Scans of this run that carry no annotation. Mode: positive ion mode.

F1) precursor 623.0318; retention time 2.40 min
125.9905 : 3
204.9721 : 4
269.9359 : 4
287.9488 : 4
289.9432 : 6
311.9472 : 4
329.9575 : 4
331.9544 : 9
333.9499 : 4
351.9579 : 9
353.9585 : 5
373.9638 : 5
393.9688 : 18
394.9728 : 3
395.9690 : 4
411.9797 : 3
413.9769 : 12
415.9726 : 12
455.9864 : 20
457.9852 : 5
475.9935 : 23
477.9893 : 35
478.9866 : 5
540.0051 : 100
541.0085 : 10
558.0177 : 31
559.0171 : 6
623.0313 : 91

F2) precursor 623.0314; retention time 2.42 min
269.9353 : 4
287.9469 : 4
289.9413 : 8
290.9285 : 4
331.9539 : 12
351.9588 : 8
353.9519 : 5
373.9619 : 6
391.9747 : 4
393.9696 : 24
395.9651 : 5
413.9764 : 12
415.9723 : 14
455.9861 : 20
457.9827 : 7
475.9927 : 24
476.9985 : 5
477.9889 : 41
478.9837 : 6
540.0057 : 89
541.0079 : 13
558.0163 : 31
559.0259 : 5
623.0330 : 100

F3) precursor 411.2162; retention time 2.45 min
102.0521 : 6
127.0838 : 6
129.0995 : 7
136.0715 : 8
139.0856 : 7
143.0800 : 14
155.0820 : 24
156.0859 : 4
169.1031 : 5
171.0739 : 6
187.1068 : 100
188.1093 : 12
195.0871 : 5
197.1021 : 5
199.1139 : 6
211.1113 : 5
211.1450 : 6
213.0849 : 6
219.1351 : 6
228.1326 : 8
233.1320 : 6
235.1207 : 5
244.1300 : 12
245.1357 : 9
246.1291 : 6
268.1334 : 5
269.1633 : 5
283.1869 : 6
311.1811 : 27
323.1839 : 6
340.2095 : 11
357.1777 : 7
363.1901 : 8
368.2055 : 25
375.1612 : 5
380.2014 : 5

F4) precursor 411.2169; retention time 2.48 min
127.0858 : 13
141.1016 : 4
147.0737 : 5
155.0806 : 26
159.0772 : 4
167.0770 : 6
171.0789 : 6
187.1064 : 100
188.1095 : 17
210.1469 : 4
211.1403 : 5
219.1329 : 4
226.1191 : 5
228.1051 : 7
228.1346 : 8
229.1072 : 4
233.1311 : 7
244.1272 : 15
245.1330 : 9
246.1346 : 6
251.1485 : 4
254.1683 : 5
268.1341 : 5
293.1777 : 4
294.1564 : 7
311.1788 : 17
312.1818 : 5
323.1764 : 7
325.1459 : 5
327.1367 : 5
340.2122 : 8
357.1802 : 5
358.1806 : 4
368.2058 : 24
380.1960 : 4
403.2054 : 4

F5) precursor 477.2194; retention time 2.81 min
113.0826 : 5
118.0818 : 7
125.0808 : 5
140.0709 : 17
141.0752 : 6
148.0640 : 5
158.0840 : 5
159.0722 : 6
167.0800 : 4
168.0640 : 15
171.0734 : 11
183.1108 : 24
184.1154 : 8
185.0953 : 23
187.0748 : 6
187.1405 : 7
189.0588 : 4
195.0760 : 7
200.1363 : 6
202.0833 : 6
203.1009 : 100
204.1008 : 9
211.1027 : 6
213.0859 : 13
229.1128 : 31
230.1242 : 7
231.0956 : 48
241.0829 : 5
245.1052 : 10
276.1714 : 7
284.1626 : 7
351.1260 : 5
352.1470 : 6
361.1705 : 8
376.1678 : 5
408.1826 : 7

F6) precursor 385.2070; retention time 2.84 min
110.0718 : 9
127.0841 : 23
128.0873 : 5
129.0994 : 6
141.1056 : 4
143.0791 : 31
143.1216 : 6
155.0791 : 29
169.1360 : 15
171.0747 : 22
172.0755 : 5
173.0897 : 6
175.1152 : 13
183.1491 : 11
187.1055 : 7
195.0833 : 5
197.1034 : 5
202.1250 : 5
204.1337 : 4
215.1383 : 100
216.1426 : 12
225.1656 : 7
226.1517 : 8
231.1278 : 5
232.1280 : 5
237.1307 : 5
242.1907 : 5
244.1288 : 6
245.1176 : 4
271.1754 : 6
272.1335 : 5
272.1622 : 22
273.1674 : 5
286.1400 : 9
339.2149 : 5
385.2089 : 7

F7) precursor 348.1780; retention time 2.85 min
110.0699 : 94
120.0806 : 18
124.0385 : 23
129.1049 : 9
130.0502 : 21
136.0638 : 9
147.0768 : 28
153.1059 : 8
158.0928 : 10
171.0739 : 11
175.1158 : 20
177.1029 : 11
181.0950 : 8
185.0509 : 8
185.0874 : 11
185.1667 : 10
201.1081 : 8
202.0780 : 12
207.0871 : 14
215.1330 : 9
217.0858 : 9
224.1140 : 10
227.1022 : 42
229.1081 : 8
233.1196 : 8
235.0824 : 24
244.1283 : 46
252.1098 : 100
253.1167 : 13
291.1189 : 43
303.1166 : 11
304.1047 : 10
305.1603 : 8
321.1287 : 18
339.1385 : 73
340.1409 : 10

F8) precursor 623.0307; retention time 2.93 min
125.9910 : 5
181.0970 : 4
197.1289 : 6
231.0986 : 4
245.9354 : 4
247.9338 : 4
259.0901 : 9
269.9366 : 4
287.9461 : 5
289.9426 : 6
290.9250 : 5
291.9395 : 4
329.9532 : 4
331.9523 : 11
333.9472 : 5
349.9601 : 4
351.9586 : 10
352.9439 : 4
353.9580 : 5
373.9638 : 5
391.9736 : 4
393.9684 : 20
413.9750 : 18
414.9651 : 4
415.9726 : 15
455.9855 : 25
457.9815 : 6
475.9932 : 22
477.9893 : 42
478.9846 : 4
540.0057 : 100
541.0093 : 10
558.0153 : 32
559.0195 : 4
602.0209 : 4
623.0315 : 88

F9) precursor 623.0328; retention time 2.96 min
125.9917 : 4
197.1268 : 7
241.0822 : 4
259.0904 : 5
287.9479 : 6
289.9418 : 5
290.9237 : 5
311.9460 : 4
329.9586 : 3
331.9532 : 11
349.9620 : 5
351.9588 : 10
353.9568 : 4
373.9677 : 3
393.9708 : 18
413.9754 : 15
415.9735 : 11
455.9862 : 12
457.9812 : 7
475.9930 : 19
477.9888 : 38
478.9828 : 4
540.0062 : 87
541.0082 : 9
558.0143 : 28
623.0321 : 100

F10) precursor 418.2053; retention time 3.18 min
127.0841 : 12
129.1055 : 17
136.0769 : 14
141.0682 : 24
145.0956 : 30
147.0725 : 12
155.0772 : 18
171.0778 : 11
172.1155 : 13
173.0922 : 64
174.0984 : 11
175.1184 : 24
183.1490 : 15
185.0912 : 40
185.1652 : 11
187.1068 : 18
187.1425 : 13
202.1158 : 16
203.0984 : 30
209.0951 : 27
210.0969 : 16
228.1363 : 11
244.1277 : 12
251.1128 : 20
255.1365 : 14
260.1264 : 12
268.1316 : 12
286.1483 : 100
287.1529 : 12
304.1553 : 13
315.2037 : 12
316.2050 : 11
370.2157 : 19
388.1758 : 15
400.1612 : 17
418.1994 : 19

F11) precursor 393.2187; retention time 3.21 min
120.0779 : 20
129.0993 : 17
147.1106 : 11
148.1107 : 10
155.0806 : 9
164.1045 : 13
194.1181 : 9
196.0963 : 21
196.1331 : 18
203.0998 : 25
211.1555 : 10
212.1213 : 9
217.1293 : 29
226.1538 : 22
227.1132 : 9
230.1375 : 48
231.1418 : 12
231.1688 : 19
244.1640 : 62
245.1288 : 12
245.1679 : 17
262.1273 : 10
263.1349 : 11
263.1724 : 11
309.1803 : 100
310.1865 : 13
313.2002 : 17
314.1936 : 9
321.1791 : 9
339.1891 : 23
340.1926 : 9
355.1945 : 15
357.2010 : 53
358.2043 : 15
375.2147 : 13
391.2391 : 16

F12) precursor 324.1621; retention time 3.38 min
112.0875 : 4
115.0863 : 1
120.0806 : 2
129.1023 : 2
131.0160 : 1
157.1064 : 2
164.0906 : 2
169.0822 : 3
174.1325 : 2
175.1188 : 2
178.0904 : 6
183.1479 : 9
195.0778 : 2
199.0722 : 2
200.1494 : 8
210.0882 : 4
212.1013 : 2
213.0863 : 7
227.1123 : 3
229.1548 : 9
230.1582 : 1
231.1231 : 2
244.1407 : 3
245.1474 : 3
254.1253 : 3
255.1082 : 6
256.1088 : 1
269.1313 : 1
269.1590 : 3
271.1507 : 7
272.1344 : 100
273.1363 : 13
274.1389 : 2
289.1579 : 1
292.1637 : 3
311.1853 : 2

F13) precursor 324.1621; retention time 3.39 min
112.0870 : 4
115.0858 : 1
120.0795 : 1
129.1081 : 1
136.0754 : 1
155.0868 : 1
157.1077 : 2
164.0911 : 1
169.0830 : 2
174.1331 : 2
175.1182 : 2
178.0891 : 6
183.1240 : 4
183.1481 : 7
195.0763 : 3
199.0693 : 2
200.1493 : 9
201.0825 : 2
210.0880 : 6
212.1010 : 2
213.0874 : 9
227.1110 : 2
229.1533 : 9
244.1392 : 3
245.1481 : 2
254.1233 : 4
255.1089 : 5
269.1595 : 3
271.1514 : 5
272.1341 : 100
273.1364 : 12
274.1408 : 2
289.1602 : 1
292.1619 : 2
310.1443 : 1
311.1773 : 1

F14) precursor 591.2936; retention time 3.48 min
110.0699 : 18
129.1016 : 3
148.0601 : 7
157.0959 : 13
178.1331 : 5
185.0917 : 27
217.0817 : 3
223.1542 : 40
224.1556 : 5
235.0911 : 29
239.1503 : 4
240.1332 : 5
244.1278 : 3
251.1495 : 28
252.1516 : 5
257.1599 : 3
314.1331 : 8
332.1441 : 100
333.1464 : 19
334.1495 : 3
361.1963 : 13
376.1881 : 4
379.2054 : 10
411.7255 : 5
424.7147 : 13
425.2141 : 4
425.7209 : 5
431.2105 : 3
460.2507 : 4
484.2062 : 4
501.2298 : 5
507.3031 : 4
582.2875 : 6
583.2744 : 4
589.3067 : 3
591.2913 : 31

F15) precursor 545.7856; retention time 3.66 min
127.0857 : 22
129.1014 : 2
143.0795 : 2
155.0809 : 35
156.0839 : 4
169.1314 : 5
171.0750 : 8
185.0903 : 4
203.1019 : 100
204.1049 : 10
233.1316 : 2
242.1127 : 22
243.1013 : 3
244.1289 : 2
260.1229 : 57
261.1249 : 7
268.1283 : 3
311.1810 : 7
318.1647 : 4
331.1606 : 3
352.6951 : 2
366.6928 : 11
367.1949 : 6
367.6962 : 2
368.2027 : 4
373.1703 : 42
374.1743 : 8
375.1503 : 3
395.2033 : 3
402.2306 : 4
402.7291 : 2
416.2222 : 4
444.7374 : 3
456.2415 : 4
465.2513 : 4
545.7850 : 12

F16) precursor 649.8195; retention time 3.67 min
129.1007 : 3
155.0811 : 3
183.1501 : 3
189.0863 : 3
195.1124 : 4
217.1174 : 29
218.1217 : 3
221.1022 : 4
235.1193 : 4
244.1275 : 2
258.1082 : 4
285.1000 : 10
296.1596 : 3
314.1701 : 100
315.1730 : 17
316.1736 : 3
339.2019 : 2
349.1609 : 3
363.1762 : 5
388.1692 : 11
388.6689 : 5
391.1726 : 2
413.1600 : 10
414.1644 : 2
436.6920 : 3
446.1859 : 7
479.2392 : 2
493.2377 : 7
493.7379 : 3
524.3104 : 3
541.7654 : 3
573.3146 : 6
647.2694 : 5
647.3315 : 3
648.2747 : 2
649.8193 : 9

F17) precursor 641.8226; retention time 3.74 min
166.0598 : 2
183.1489 : 2
195.1125 : 3
217.1175 : 35
218.1206 : 5
235.1181 : 6
241.1100 : 2
252.0780 : 3
266.1232 : 4
269.1057 : 17
270.1102 : 2
296.1601 : 3
314.1701 : 100
315.1735 : 17
316.1760 : 2
324.6567 : 3
363.1770 : 9
364.1799 : 2
380.1703 : 12
380.6728 : 5
391.1725 : 3
397.1645 : 13
398.1652 : 3
428.6987 : 4
471.2402 : 4
471.7427 : 2
485.2419 : 8
485.7404 : 4
524.3057 : 2
533.7656 : 4
534.2701 : 2
545.3186 : 2
573.3145 : 8
574.3161 : 3
631.2779 : 4
641.8216 : 12

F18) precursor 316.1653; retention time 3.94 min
102.0903 : 1
104.0525 : 2
112.0864 : 4
115.0856 : 1
129.1024 : 1
140.0801 : 1
141.1020 : 2
157.1071 : 3
175.1174 : 2
183.1223 : 7
183.1463 : 2
185.0915 : 2
195.0761 : 3
200.1494 : 12
201.1510 : 1
212.1023 : 1
213.0861 : 11
214.0893 : 1
227.1131 : 6
229.1536 : 10
230.1135 : 1
230.1573 : 2
255.1080 : 8
256.1113 : 1
272.1341 : 100
273.1373 : 12
274.1388 : 2
297.1656 : 1
298.1501 : 1

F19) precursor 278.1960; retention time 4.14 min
110.0704 : 5
116.0695 : 2
120.0794 : 11
121.0837 : 2
127.0862 : 2
129.1012 : 75
130.0635 : 2
130.1041 : 5
132.0994 : 2
136.0753 : 2
139.0858 : 2
157.0961 : 2
169.1321 : 2
181.1323 : 4
183.1479 : 13
184.1510 : 2
186.0910 : 2
188.0694 : 2
197.1271 : 2
200.1744 : 1
210.1590 : 19
211.1442 : 4
226.1539 : 2
227.1381 : 2
228.1695 : 32
229.1537 : 100
230.1576 : 13
231.1120 : 5
236.1392 : 1
238.1543 : 6
239.1469 : 1
251.1477 : 3
254.1486 : 11
255.1509 : 2
256.1642 : 28
257.1678 : 4

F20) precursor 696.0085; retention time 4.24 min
120.0799 : 14
183.1483 : 7
195.1123 : 14
212.1392 : 23
226.1182 : 23
230.1136 : 10
234.1069 : 7
244.1289 : 14
245.1263 : 8
269.1056 : 23
296.1596 : 8
314.1332 : 11
323.1715 : 30
331.1608 : 44
341.1809 : 7
363.1777 : 9
380.1706 : 17
380.6708 : 10
395.2300 : 9
397.1648 : 20
411.1899 : 7
428.2135 : 100
428.7018 : 8
429.2177 : 23
471.2425 : 11
485.2400 : 28
485.7405 : 13
533.7689 : 8
542.2653 : 17
573.3135 : 7
575.2805 : 10
632.8188 : 8
682.3536 : 11
682.8527 : 11
689.3354 : 13
690.3353 : 7

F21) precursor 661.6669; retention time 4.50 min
120.0807 : 11
147.0750 : 7
183.1482 : 3
195.1126 : 5
217.1326 : 3
227.1022 : 3
229.1533 : 3
230.1121 : 4
235.1177 : 3
244.1285 : 57
245.1262 : 11
269.1060 : 10
278.1484 : 7
296.1597 : 6
323.1711 : 3
324.1566 : 3
341.1811 : 100
342.1840 : 19
363.1767 : 4
377.2180 : 4
380.1717 : 7
395.2282 : 8
397.1644 : 9
461.2399 : 3
485.2404 : 9
485.7406 : 5
488.2506 : 4
489.2403 : 3
526.2700 : 6
533.7673 : 5
534.2678 : 4
573.3140 : 4
623.8136 : 6
624.3162 : 3
632.8179 : 6
633.3181 : 5

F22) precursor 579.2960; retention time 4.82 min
120.0808 : 5
136.0742 : 5
155.0811 : 8
167.0795 : 3
169.0969 : 3
183.1483 : 15
185.1635 : 24
186.1658 : 4
199.1082 : 3
211.1439 : 11
212.1023 : 12
212.1468 : 3
213.1588 : 10
217.1311 : 7
223.1545 : 9
229.1537 : 100
230.1151 : 5
230.1573 : 17
235.1424 : 4
244.1313 : 3
245.1279 : 7
251.1492 : 10
263.1379 : 6
270.1086 : 6
287.1345 : 12
309.1451 : 5
320.1595 : 7
326.2069 : 4
336.1542 : 4
337.2223 : 7
365.2200 : 6
373.1719 : 3
410.2478 : 3
534.2197 : 6
576.3454 : 3
577.3454 : 4

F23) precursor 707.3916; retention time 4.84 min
116.0698 : 14
169.0961 : 7
183.1486 : 12
186.1231 : 43
187.1268 : 4
211.1432 : 44
212.1483 : 6
214.1181 : 14
215.1373 : 4
223.1551 : 13
229.1543 : 17
230.1122 : 6
230.1559 : 4
244.1283 : 6
245.1140 : 5
251.1495 : 49
252.1526 : 5
261.1223 : 7
284.1246 : 6
324.2235 : 3
326.2067 : 63
327.2100 : 11
376.1882 : 9
425.2733 : 12
438.2308 : 5
439.2878 : 5
461.2874 : 19
462.2888 : 6
543.2993 : 5
543.8040 : 4
576.3499 : 100
577.3533 : 37
578.3537 : 7
600.8365 : 10
601.3392 : 6
601.8387 : 4

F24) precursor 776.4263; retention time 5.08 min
197.1275 : 3
229.1531 : 2
230.1125 : 10
245.1124 : 100
246.1150 : 12
296.1962 : 7
331.1603 : 9
342.1804 : 4
355.1598 : 5
356.1470 : 2
373.1718 : 3
383.2287 : 3
395.2651 : 7
397.2429 : 3
430.2288 : 3
455.2637 : 6
472.2917 : 3
473.2751 : 4
486.2682 : 2
496.3109 : 5
527.2834 : 3
555.3286 : 3
583.3229 : 28
584.3264 : 10
608.3401 : 4
609.3388 : 2
624.3751 : 2
626.3508 : 11
627.3528 : 4
682.3928 : 3
697.4247 : 3
707.4083 : 14
708.4077 : 7
725.4188 : 33
726.4219 : 14
727.4241 : 3

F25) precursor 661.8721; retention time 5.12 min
148.0596 : 3
169.1321 : 2
197.1286 : 3
199.1075 : 2
209.0906 : 3
227.1044 : 2
229.1542 : 5
230.1129 : 3
242.1469 : 3
244.1286 : 2
245.1124 : 100
246.1163 : 12
296.1957 : 3
297.1858 : 3
298.1755 : 7
342.1801 : 6
345.7122 : 3
355.1600 : 4
356.1461 : 2
369.2484 : 2
383.2281 : 3
395.2657 : 2
397.2434 : 14
398.2485 : 3
427.2689 : 2
455.2640 : 8
456.2696 : 2
468.3166 : 3
472.2915 : 3
478.3025 : 2
496.3118 : 15
497.3136 : 5
555.3273 : 3
583.3234 : 19
584.3264 : 6
593.3657 : 3

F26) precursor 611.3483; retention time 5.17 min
101.0707 : 3
120.0801 : 3
148.0603 : 3
169.1332 : 9
171.1495 : 3
181.0963 : 2
195.1120 : 3
197.1281 : 15
199.1440 : 5
201.1220 : 3
209.0911 : 4
217.1327 : 4
227.1021 : 4
229.1541 : 8
242.1495 : 3
245.1127 : 100
246.1163 : 11
296.1955 : 18
297.1992 : 3
314.1854 : 2
342.1811 : 12
343.1862 : 3
344.1817 : 5
355.1633 : 5
356.1480 : 3
367.2694 : 2
395.2638 : 10
427.2685 : 5
455.2639 : 12
456.2682 : 3
472.2915 : 4
486.2713 : 3
492.3181 : 6
555.3301 : 4
583.3243 : 19
584.3278 : 7

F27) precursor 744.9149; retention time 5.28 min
169.1325 : 38
170.1360 : 4
183.1481 : 3
197.1270 : 12
211.1437 : 4
229.1534 : 100
230.1562 : 12
231.1608 : 2
310.2105 : 6
338.1335 : 31
339.1357 : 6
367.2326 : 4
409.2065 : 37
410.2088 : 9
420.2204 : 3
437.2014 : 62
438.2048 : 16
439.2072 : 3
441.3047 : 3
441.7608 : 4
522.2894 : 4
526.8178 : 7
527.3151 : 3
530.2974 : 4
550.2858 : 19
551.2902 : 5
607.3066 : 9
608.3141 : 3
624.8770 : 12
625.3766 : 10
625.8803 : 4
683.3984 : 3
686.3968 : 11
687.4011 : 3
711.3945 : 4
742.4479 : 3

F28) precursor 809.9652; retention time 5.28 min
195.1117 : 1
197.1271 : 1
200.1388 : 3
228.1337 : 2
263.1377 : 13
264.1411 : 2
308.1960 : 1
360.1902 : 100
361.1931 : 20
362.1958 : 3
409.2440 : 1
459.2590 : 4
460.2628 : 1
537.3035 : 1
555.3141 : 1
638.3506 : 3
639.3516 : 1
764.4265 : 1

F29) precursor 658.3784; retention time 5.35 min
120.0799 : 5
169.1334 : 4
183.1490 : 4
195.1118 : 4
197.1279 : 6
211.1436 : 6
217.1321 : 5
227.1017 : 5
229.1539 : 5
245.1129 : 100
246.1168 : 12
296.1963 : 5
308.1952 : 4
314.1840 : 5
332.1447 : 7
342.1798 : 17
343.1847 : 4
344.1809 : 8
355.1594 : 4
358.2115 : 4
409.2437 : 3
427.2699 : 7
455.2657 : 16
456.2684 : 5
472.2913 : 9
486.2701 : 5
530.2963 : 4
537.3051 : 3
555.3303 : 6
583.3240 : 36
584.3262 : 12
585.3274 : 3
638.3516 : 7
650.3854 : 3
655.3857 : 8
656.3920 : 4

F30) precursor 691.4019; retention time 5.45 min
169.1325 : 7
183.1487 : 9
199.1068 : 25
211.1431 : 12
215.1385 : 14
217.1328 : 7
227.1018 : 51
229.1176 : 12
244.1282 : 7
245.1268 : 12
247.1284 : 7
272.1602 : 12
326.1701 : 10
342.1800 : 30
343.1832 : 7
344.1802 : 100
345.1839 : 18
358.2112 : 7
393.2492 : 7
424.7452 : 9
427.2678 : 10
455.2648 : 29
456.2666 : 10
472.2899 : 17
474.2822 : 8
478.2649 : 9
486.2701 : 11
523.8163 : 9
524.3151 : 8
555.3306 : 9
583.3232 : 89
584.3260 : 29
585.3305 : 8
638.3530 : 12
650.3870 : 9
682.3933 : 7

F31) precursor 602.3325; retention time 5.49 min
120.0792 : 1
130.0645 : 3
183.1482 : 2
217.1323 : 17
218.1367 : 3
229.1536 : 100
230.1566 : 13
231.1580 : 1
245.1266 : 10
246.1309 : 2
342.1810 : 1
376.2209 : 5
377.2235 : 1
473.2738 : 7
474.2765 : 2

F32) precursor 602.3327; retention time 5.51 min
116.0707 : 1
120.0812 : 2
130.0646 : 5
136.0745 : 1
183.1476 : 3
195.1108 : 1
197.1279 : 1
211.1418 : 3
215.1404 : 1
217.1323 : 19
218.1372 : 4
229.1539 : 100
230.1574 : 12
231.1583 : 1
245.1276 : 11
246.1333 : 1
263.1402 : 2
326.2054 : 1
376.2228 : 5
377.2257 : 2
473.2743 : 6
474.2780 : 2

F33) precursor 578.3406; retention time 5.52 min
120.0793 : 12
130.0626 : 9
132.1006 : 12
141.1008 : 6
155.1164 : 13
167.1169 : 7
169.1324 : 11
183.1112 : 16
183.1476 : 9
195.1130 : 13
197.1278 : 15
200.1380 : 100
201.1420 : 10
211.1423 : 13
217.1326 : 20
228.1327 : 20
229.1530 : 24
244.1283 : 8
245.1242 : 21
263.1367 : 10
279.1682 : 11
296.1954 : 12
308.1974 : 14
314.1882 : 6
326.2070 : 16
342.1821 : 17
360.1894 : 10
376.2217 : 15
377.2256 : 6
391.2347 : 7
395.2598 : 11
409.2458 : 9
473.2753 : 57
474.2765 : 19
492.3137 : 7
537.3041 : 11

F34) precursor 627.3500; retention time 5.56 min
130.0645 : 100
131.0674 : 8
171.1481 : 5
199.1066 : 4
199.1429 : 3
209.0891 : 2
211.1436 : 2
217.1346 : 12
227.1022 : 9
229.1172 : 4
229.1537 : 5
244.1288 : 5
245.1293 : 8
288.1914 : 3
326.1712 : 2
340.1313 : 16
341.1334 : 2
342.1795 : 7
344.1803 : 14
345.1820 : 4
425.2197 : 12
426.2250 : 3
427.2726 : 3
453.2146 : 6
454.2256 : 5
455.2657 : 9
456.2664 : 2
472.2435 : 2
472.2901 : 5
486.2719 : 4
510.2346 : 3
555.3274 : 4
583.3226 : 28
584.3277 : 10
624.0339 : 3
625.3764 : 13

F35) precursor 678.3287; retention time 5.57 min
130.0645 : 3
167.0810 : 7
183.1486 : 4
185.0922 : 5
199.0703 : 22
212.1018 : 16
229.1534 : 100
230.1578 : 12
242.1130 : 5
244.1280 : 6
245.1122 : 18
246.1142 : 2
270.1072 : 9
296.1959 : 3
309.1454 : 5
314.1490 : 5
341.1794 : 4
343.1971 : 4
367.1586 : 3
419.1899 : 3
423.2257 : 3
436.1824 : 5
440.2492 : 24
441.2511 : 7
454.1941 : 3
498.1959 : 2
516.2100 : 7
517.2125 : 2
534.2189 : 22
535.2211 : 7
583.2510 : 5
583.3250 : 4
619.3102 : 4
629.2919 : 4
647.3044 : 14
648.3065 : 6

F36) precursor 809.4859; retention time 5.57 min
120.0811 : 2
187.1053 : 1
195.1127 : 2
197.1285 : 2
211.1426 : 3
215.1381 : 2
217.1284 : 2
227.1030 : 1
229.1536 : 6
230.1141 : 2
244.1281 : 2
245.1203 : 3
263.1409 : 1
279.1682 : 2
308.1955 : 1
314.1864 : 2
342.1806 : 7
343.1827 : 2
344.1822 : 3
360.1917 : 4
371.1905 : 2
376.2210 : 7
377.2257 : 2
409.2426 : 1
441.2439 : 1
455.2645 : 2
473.2743 : 100
474.2778 : 29
475.2804 : 4
572.3434 : 6
573.3465 : 2
583.3226 : 1
638.3513 : 3
639.3543 : 1
751.4342 : 4
752.4432 : 2

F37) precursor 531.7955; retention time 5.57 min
112.1114 : 6
126.0551 : 4
155.0815 : 4
159.0911 : 5
162.0910 : 7
169.1345 : 5
183.1112 : 17
183.1505 : 10
195.1131 : 4
197.1268 : 6
199.1082 : 5
211.1039 : 6
211.1425 : 10
215.1376 : 100
216.1418 : 12
229.1535 : 87
230.1116 : 6
230.1571 : 10
244.1292 : 5
245.1159 : 4
272.1573 : 6
275.1753 : 29
276.1771 : 6
280.2005 : 4
294.1799 : 6
308.1621 : 4
308.1949 : 10
309.2050 : 4
312.1851 : 4
365.2169 : 3
391.2284 : 6
409.2449 : 10
426.2647 : 5
440.2482 : 4
509.3115 : 4
519.2909 : 7

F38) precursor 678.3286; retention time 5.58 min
130.0636 : 7
167.0805 : 8
183.1475 : 5
185.0912 : 6
197.1275 : 5
199.0707 : 20
212.1024 : 18
229.1537 : 100
230.1578 : 11
242.1119 : 5
244.1281 : 7
245.1125 : 64
246.1148 : 9
270.1075 : 10
296.1956 : 7
309.1427 : 6
314.1487 : 6
341.1803 : 6
342.1794 : 6
343.1934 : 5
367.1589 : 4
395.2609 : 6
423.2209 : 4
436.1807 : 4
440.2493 : 25
441.2544 : 7
455.2673 : 5
516.2088 : 6
534.2189 : 26
535.2214 : 7
583.2511 : 4
583.3220 : 10
584.3245 : 5
619.3051 : 4
647.3020 : 13
648.3022 : 4

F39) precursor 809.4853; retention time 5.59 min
120.0798 : 1
183.1464 : 2
187.1074 : 1
195.1109 : 2
197.1295 : 2
211.1441 : 2
215.1384 : 1
217.1185 : 2
229.1544 : 6
230.1118 : 3
244.1288 : 3
245.1180 : 4
279.1695 : 1
308.1945 : 1
314.1837 : 2
342.1794 : 7
343.1838 : 2
344.1838 : 4
360.1893 : 5
371.1915 : 1
376.2215 : 7
377.2308 : 2
409.2449 : 1
440.2495 : 1
455.2637 : 1
473.2746 : 100
474.2779 : 29
475.2803 : 5
523.8159 : 1
537.2996 : 2
572.3433 : 5
573.3459 : 3
583.3297 : 2
638.3483 : 4
751.4316 : 5
752.4417 : 2

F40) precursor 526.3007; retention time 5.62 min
130.0649 : 5
133.0860 : 5
155.0791 : 5
158.0824 : 7
171.0900 : 18
177.1091 : 5
181.0974 : 10
183.1473 : 7
187.1087 : 4
197.1293 : 4
197.1633 : 6
215.1386 : 42
216.1378 : 5
217.1353 : 4
225.1580 : 7
227.1536 : 34
228.1578 : 7
229.1535 : 100
230.1568 : 14
244.1304 : 5
245.1150 : 21
255.1424 : 5
267.1350 : 17
268.1396 : 9
284.1742 : 15
312.1705 : 35
313.1710 : 8
342.1785 : 6
366.2011 : 5
395.2279 : 26
396.2295 : 6
413.2189 : 23
414.2196 : 7
522.2997 : 8
523.3034 : 4
526.3002 : 17

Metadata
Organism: Cutibacterium acnes
Mass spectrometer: maXis
Sample: setting: anaerobic culture; material: culture supernatant XAD16 extract; medium: BHI liquid medium; treatment: monoculture; strain: KPA171202; method: C18 reversed phase, ESI positive, maXis Q-TOF
Title: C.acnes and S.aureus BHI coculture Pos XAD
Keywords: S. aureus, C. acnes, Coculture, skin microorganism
